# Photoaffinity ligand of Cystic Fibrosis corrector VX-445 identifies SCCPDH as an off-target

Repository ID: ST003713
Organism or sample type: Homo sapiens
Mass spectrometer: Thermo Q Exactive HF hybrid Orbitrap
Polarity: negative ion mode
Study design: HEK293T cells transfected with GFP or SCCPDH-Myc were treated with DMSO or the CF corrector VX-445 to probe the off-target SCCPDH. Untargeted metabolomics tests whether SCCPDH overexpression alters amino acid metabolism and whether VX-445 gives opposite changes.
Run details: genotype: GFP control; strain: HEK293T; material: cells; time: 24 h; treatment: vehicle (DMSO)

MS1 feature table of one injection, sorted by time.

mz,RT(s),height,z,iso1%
271.104,377,8.2e4,-,-
157.011,377,3.1e4,-,-
394.891,378,2.9e4,-,-
295.064,378,5.0e4,-,-
179.056,378,2.3e5,-,-
244.067,378,3.7e4,-,-
217.048,379,2.3e5,1,6
134.864,379,7.0e4,-,-
132.867,381,1.3e5,-,-
134.865,381,4.3e4,-,-
136.862,381,3.3e4,-,-
326.903,381,2.5e4,-,-
190.928,382,5.3e4,-,-
254.926,382,2.4e4,-,-
235.926,384,6.1e4,-,-
102.957,387,3.5e4,-,-
242.052,389,5.9e4,-,-
164.956,389,2.7e4,-,-
120.012,389,2.3e4,-,-
119.034,389,4.8e4,-,-
293.049,389,4.7e4,-,-
215.032,390,2.4e5,1,7
269.088,390,5.6e4,-,-
71.014,390,4.2e4,-,-
101.024,390,3.6e4,-,-
180.059,391,2.4e4,-,-
217.029,391,8.3e4,-,-
161.045,391,4.3e4,-,-
143.034,391,2.7e4,-,-
514.673,396,6.3e4,2,46
211.001,398,6.2e4,-,-
129.975,399,4.7e4,-,-
136.862,400,2.7e4,-,-
261.073,402,3.2e4,-,-
245.043,404,3.7e4,-,-
209.066,405,2.4e4,-,-
134.865,407,3.2e4,-,-
132.867,408,9.0e4,-,-
134.864,409,5.0e4,-,-
303.083,410,1.4e5,1,12
325.065,410,5.6e4,1,13
285.073,410,2.8e4,-,-
115.920,410,3.4e4,-,-
299.098,410,2.6e4,-,-
302.099,412,2.3e4,-,-
146.965,412,6.4e4,-,-
334.025,414,2.7e4,-,-
266.037,414,3.2e4,-,-
188.020,414,2.7e4,-,-
198.049,415,2.0e5,1,7
351.101,415,4.6e4,-,-
250.021,415,2.8e4,-,-
215.039,415,4.8e4,-,-
436.165,416,4.3e4,1,16
84.009,416,2.6e4,-,-
284.117,417,2.5e4,-,-
208.072,417,2.3e4,-,-
173.925,417,3.0e4,-,-
545.253,417,4.3e4,-,-
676.323,417,3.4e4,1,25
144.923,417,2.8e4,-,-
198.049,418,1.1e5,-,-
100.933,418,8.5e4,-,-
131.058,418,3.5e4,-,-
171.946,418,3.2e4,-,-
785.411,418,5.0e4,1,32
261.064,418,3.3e4,-,-
916.481,418,2.5e4,-,-
392.201,419,8.9e4,-,-
654.341,419,7.9e4,1,20
523.271,419,5.1e4,1,14
99.926,419,2.8e4,-,-
261.132,419,1.8e5,1,12
226.083,420,1.1e5,1,13
112.051,420,1.5e5,-,-
274.974,420,3.5e4,-,-
124.007,421,5.5e4,-,-
455.013,421,2.4e4,-,-
766.334,421,2.4e4,-,-
105.019,421,5.4e4,-,-
185.006,421,5.3e4,-,-
635.264,421,4.2e4,-,-
337.044,421,3.3e4,-,-
116.928,422,2.0e5,-,-
132.867,422,1.2e5,-,-
242.055,422,6.5e4,-,-
134.864,422,6.5e4,-,-
136.862,422,3.2e4,-,-
128.034,422,2.4e4,-,-
383.015,422,2.4e4,-,-
187.941,422,1.4e5,-,-
92.996,422,9.8e4,-,-
115.003,422,5.5e4,-,-
373.124,422,4.8e4,-,-
355.020,422,3.2e4,-,-
526.176,422,2.9e4,-,-
368.161,422,2.6e4,-,-
147.029,422,2.5e4,-,-
289.068,422,2.5e4,-,-
134.865,422,4.3e4,-,-
194.988,422,2.4e4,-,-
264.037,423,9.0e4,-,-
351.008,423,2.9e4,-,-
390.870,423,2.7e4,-,-
638.169,423,2.5e4,-,-
202.997,423,9.2e4,-,-
232.932,423,7.3e4,1,21
485.117,423,4.7e4,-,-
267.010,423,4.6e4,-,-
317.007,423,4.1e4,-,-
176.997,423,3.6e4,-,-
334.997,423,3.1e4,-,-
136.862,423,2.9e4,-,-
431.016,423,2.7e4,-,-
390.143,423,2.6e4,-,-
611.224,423,2.5e4,-,-
162.998,423,2.4e4,-,-
153.000,423,2.4e4,-,-
187.941,423,1.7e5,-,-
235.003,423,6.8e4,-,-
191.019,423,6.3e4,-,-
220.987,423,5.2e4,-,-
188.981,423,4.7e4,-,-
349.013,423,3.5e4,-,-
229.937,423,3.3e4,-,-
405.016,423,2.8e4,-,-
331.022,423,2.3e4,-,-
188.998,423,2.3e4,-,-
138.984,423,6.4e4,-,-
252.994,423,3.9e4,-,-
226.995,423,3.0e4,-,-
349.084,424,2.4e5,1,11
287.052,424,1.4e5,1,11
597.110,424,3.9e4,-,-
299.016,424,3.4e4,-,-
376.029,424,2.5e4,-,-
173.980,424,2.5e4,-,-
302.052,424,8.9e4,-,-
360.071,424,7.5e4,1,16
285.000,424,4.1e4,-,-
497.172,424,3.3e4,-,-
249.019,424,2.4e4,-,-
251.913,424,6.4e4,-,-
472.064,424,4.8e4,-,-
371.066,425,7.6e4,-,-
217.013,425,4.1e4,-,-
190.951,425,7.0e4,-,-
334.970,425,6.6e4,-,-
193.907,425,4.6e4,-,-
321.066,425,4.4e4,1,24
367.003,425,2.6e4,-,-
399.010,425,2.6e4,-,-
178.884,425,3.4e4,-,-
356.952,426,8.7e4,-,-
468.945,426,3.9e4,-,-
483.059,426,3.4e4,-,-
244.960,426,1.8e5,-,-
210.910,426,8.6e4,-,-
208.962,426,3.2e4,-,-
305.079,426,2.4e4,-,-
378.934,426,5.5e4,-,-
230.944,426,2.7e4,-,-
212.933,426,2.4e4,-,-
490.927,427,3.5e4,-,-
178.972,427,8.2e4,-,-
312.947,428,3.2e4,-,-
217.119,429,2.9e4,-,-
485.202,429,2.8e4,-,-
373.209,431,2.2e5,1,17
409.186,431,3.1e4,1,21
434.214,431,2.5e4,-,-
106.041,432,4.0e4,-,-
158.978,432,2.9e4,-,-
136.862,433,2.3e4,-,-
127.050,434,7.5e4,1,8
357.104,434,2.3e4,-,-
192.033,436,6.1e4,-,-
374.094,436,7.0e4,1,14
347.075,436,4.5e4,1,14
171.077,437,2.4e4,-,-
146.965,437,7.0e4,-,-
99.926,437,3.4e4,-,-
91.030,437,2.4e4,-,-
430.156,437,1.1e5,1,20
203.028,438,1.9e5,-,-
231.098,438,1.4e5,1,13
327.079,438,9.8e4,-,-
215.103,438,5.3e4,-,-
252.025,438,6.9e4,-,-
209.004,438,2.9e4,-,-
393.066,438,2.4e4,-,-
230.043,438,3.8e4,-,-
256.985,438,3.3e4,-,-
202.997,439,9.6e4,-,-
119.047,439,4.9e4,-,-
144.991,439,4.6e4,-,-
241.010,439,3.9e4,-,-
200.973,439,3.5e4,-,-
337.034,439,2.7e4,-,-
286.026,439,2.6e4,-,-
136.862,439,2.5e4,-,-
260.094,439,8.5e4,1,13
72.009,439,6.7e4,-,-
400.131,439,5.9e4,1,21
185.006,439,5.1e4,-,-
410.087,439,4.5e4,-,-
259.982,439,3.8e4,-,-
130.992,439,3.5e4,-,-
302.021,439,3.1e4,-,-
147.029,439,2.7e4,-,-
468.199,439,2.6e4,-,-
275.065,439,2.3e4,-,-
135.029,439,2.4e5,-,-
96.969,439,1.5e5,-,-
259.979,439,6.0e4,-,-
159.077,439,3.8e4,-,-
308.998,439,3.2e4,-,-
72.993,439,2.4e4,-,-
389.006,439,2.3e4,-,-
290.021,439,1.0e5,1,9
237.109,439,8.8e4,-,-
176.009,439,7.9e4,-,-
245.095,439,6.0e4,-,-
341.004,439,4.0e4,-,-
349.013,439,3.0e4,-,-
412.087,439,2.5e4,-,-
437.023,439,2.4e4,-,-
378.037,440,1.3e5,-,-
238.010,440,7.0e4,-,-
327.005,440,4.0e4,-,-
170.987,440,4.0e4,-,-
273.017,440,3.6e4,-,-
217.013,440,2.9e4,-,-
304.079,440,9.2e4,-,-
323.013,440,4.2e4,-,-
304.984,440,2.9e4,-,-
332.032,440,5.2e4,-,-
192.989,440,2.6e4,-,-
178.006,440,2.4e4,-,-
478.074,440,2.4e4,-,-
468.119,441,3.7e4,-,-
146.987,441,3.3e4,-,-
317.007,441,3.0e4,-,-
128.996,441,2.7e4,-,-
401.005,441,2.6e4,-,-
173.092,441,2.1e5,1,9
390.870,441,2.8e4,-,-
387.026,441,2.4e4,-,-
180.989,441,2.4e4,-,-
149.045,441,2.8e4,-,-
186.998,441,2.6e4,-,-
203.103,441,3.0e4,-,-
142.050,441,3.0e4,-,-
162.982,441,2.3e4,-,-
903.466,442,6.7e4,-,-
118.053,442,5.5e4,-,-
216.027,442,4.5e4,-,-
152.996,442,3.0e4,-,-
381.019,442,2.7e4,-,-
301.102,442,2.4e4,-,-
239.077,442,6.6e4,-,-
259.001,442,4.3e4,-,-
161.064,442,3.3e4,-,-
334.997,442,2.5e4,-,-
373.010,442,3.7e4,-,-
319.002,442,2.8e4,-,-
96.969,443,1.4e5,-,-
302.073,443,1.1e5,1,11
116.071,443,2.7e4,-,-
903.967,443,5.4e4,2,61
267.010,443,3.8e4,-,-
285.000,443,3.3e4,-,-
358.136,443,1.9e5,1,14
153.000,443,2.6e4,-,-
275.054,444,2.2e5,-,-
186.038,444,1.6e5,-,-
277.051,444,6.3e4,-,-
105.019,444,2.9e4,-,-
186.038,445,1.8e5,-,-
260.958,445,6.9e4,-,-
188.981,445,3.7e4,-,-
127.000,445,2.9e4,-,-
174.040,445,2.7e4,-,-
243.098,445,1.6e5,1,13
187.941,446,1.2e5,-,-
115.003,446,7.9e4,-,-
190.017,446,6.3e4,-,-
191.019,446,5.2e4,-,-
235.003,446,4.8e4,-,-
399.010,446,2.4e4,-,-
96.969,446,1.4e5,-,-
291.007,446,4.2e4,-,-
220.987,446,3.6e4,-,-
112.040,447,6.2e4,-,-
74.025,447,1.8e5,-,-
232.932,447,5.5e4,-,-
364.026,447,4.5e4,-,-
252.994,447,3.3e4,-,-
138.984,447,1.6e5,-,-
374.094,447,3.2e4,-,-
321.049,447,7.9e4,1,12
347.075,447,3.0e4,-,-
299.016,447,2.9e4,-,-
343.047,448,4.8e4,1,22
219.955,448,2.7e4,-,-
110.024,448,5.8e4,-,-
240.051,449,1.1e5,1,13
414.985,449,2.7e4,-,-
410.032,449,6.7e4,-,-
419.988,449,3.2e4,-,-
357.104,449,3.0e4,-,-
663.115,450,4.9e4,1,26
641.133,450,2.5e4,1,33
685.097,450,2.4e4,-,-
106.040,450,4.0e4,-,-
96.970,451,9.1e4,-,-
194.012,451,3.3e4,-,-
440.021,452,3.2e4,-,-
462.003,452,2.9e4,-,-
290.088,454,4.9e4,-,-
211.001,455,3.1e4,-,-
229.083,456,3.6e4,-,-
146.938,459,3.1e4,-,-
164.956,459,2.5e4,-,-
146.965,461,4.7e4,-,-
136.862,461,2.3e4,-,-
455.102,462,2.9e4,-,-
341.109,463,4.6e4,1,14
387.115,463,1.8e5,1,12
404.105,463,6.8e4,1,16
377.086,463,6.5e4,1,13
213.049,464,1.2e5,1,7
381.100,464,2.4e4,-,-
313.113,464,1.4e5,1,10
487.178,464,1.1e5,1,18
230.039,464,3.9e4,-,-
164.038,464,3.6e4,-,-
291.131,465,4.3e4,-,-
265.021,465,4.1e4,-,-
116.928,465,1.5e5,-,-
331.995,465,3.4e4,-,-
336.079,465,5.9e4,-,-
314.097,466,1.5e5,1,12
231.023,466,2.5e4,-,-
488.162,466,1.0e5,-,-
168.990,467,1.8e5,-,-
109.040,467,4.6e4,-,-
346.034,467,2.9e4,-,-
115.003,467,5.1e4,-,-
390.870,467,2.4e4,-,-
134.017,467,3.6e4,-,-
371.000,467,3.2e4,-,-
101.072,467,2.6e4,-,-
78.959,468,1.6e5,-,-
452.171,468,4.1e4,-,-
170.990,468,1.2e5,-,-
369.000,468,5.2e4,-,-
347.103,468,2.3e4,-,-
337.063,468,2.5e5,1,14
359.045,468,5.8e4,-,-
202.997,468,5.9e4,-,-
129.019,468,4.8e4,-,-
331.055,468,3.0e4,-,-
94.995,469,6.4e4,-,-
153.000,469,4.7e4,-,-
267.010,469,3.9e4,-,-
220.987,469,3.7e4,-,-
252.994,469,3.6e4,-,-
367.003,469,3.1e4,-,-
317.007,469,3.1e4,-,-
516.053,469,3.0e4,-,-
349.013,469,2.7e4,-,-
287.987,469,2.7e4,-,-
293.099,469,1.3e5,1,16
266.005,469,1.0e5,-,-
183.970,469,7.7e4,-,-
349.018,469,5.5e4,-,-
331.046,469,5.4e4,-,-
484.116,469,5.0e4,-,-
285.000,469,3.2e4,-,-
188.981,469,3.1e4,-,-
244.023,469,7.4e4,-,-
316.044,469,6.8e4,-,-
435.040,469,4.2e4,-,-
506.098,469,3.7e4,-,-
240.051,469,2.5e4,-,-
120.993,469,2.5e4,-,-
334.997,469,2.4e4,-,-
245.971,469,1.3e5,-,-
147.042,469,9.9e4,-,-
347.018,469,9.5e4,-,-
168.027,469,7.6e4,-,-
185.006,469,4.5e4,-,-
515.046,469,2.7e4,-,-
538.036,469,2.5e4,-,-
250.998,469,2.3e4,-,-
118.050,470,1.3e5,-,-
346.010,470,6.0e4,-,-
338.026,470,5.6e4,-,-
420.199,470,5.5e4,1,24
